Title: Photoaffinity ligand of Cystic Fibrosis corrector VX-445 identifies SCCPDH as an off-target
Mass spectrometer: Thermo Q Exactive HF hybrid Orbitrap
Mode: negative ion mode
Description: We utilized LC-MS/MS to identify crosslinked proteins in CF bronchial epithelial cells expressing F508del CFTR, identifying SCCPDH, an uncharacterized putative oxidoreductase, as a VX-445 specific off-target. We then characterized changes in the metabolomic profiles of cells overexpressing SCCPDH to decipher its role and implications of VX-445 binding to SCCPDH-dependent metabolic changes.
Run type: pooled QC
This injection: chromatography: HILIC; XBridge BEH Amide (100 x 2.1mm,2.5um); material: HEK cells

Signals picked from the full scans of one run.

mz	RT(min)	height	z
274.105	9.24	2.4e4	-
322.045	9.26	2.1e5	1
241.012	9.27	1.4e5	1
338.989	9.27	3.1e4	-
220.988	9.27	2.3e4	-
420.022	9.27	5.2e4	1
460.028	9.29	5.8e4	-
422.088	9.32	9.4e4	1
336.887	9.33	3.5e4	-
327.010	9.33	2.5e4	-
115.003	9.33	3.7e4	-
378.981	9.33	2.7e4	-
135.029	9.34	2.7e4	-
291.029	9.34	2.5e4	-
89.024	9.35	2.3e5	-
213.085	9.35	3.6e4	-
84.009	9.35	2.7e4	-
159.965	9.35	2.3e4	-
355.020	9.36	2.4e4	-
171.006	9.38	1.6e5	-
294.036	9.38	2.5e4	-
266.088	9.38	2.3e4	-
336.051	9.39	3.0e4	-
111.008	9.40	2.7e4	-
489.990	9.40	2.4e4	1
225.099	9.40	4.8e4	-
370.031	9.40	3.0e4	-
392.013	9.41	3.1e4	-
134.864	9.43	1.3e5	-
111.008	9.44	2.5e4	-
371.015	9.44	5.7e4	-
357.000	9.45	9.0e4	-
131.082	9.45	6.3e4	-
260.026	9.46	3.1e4	-
136.862	9.46	5.3e4	-
334.126	9.47	4.8e4	1
91.030	9.49	2.9e4	-
132.867	9.53	1.8e5	-
434.865	9.57	2.6e4	-
784.152	9.58	4.3e4	-
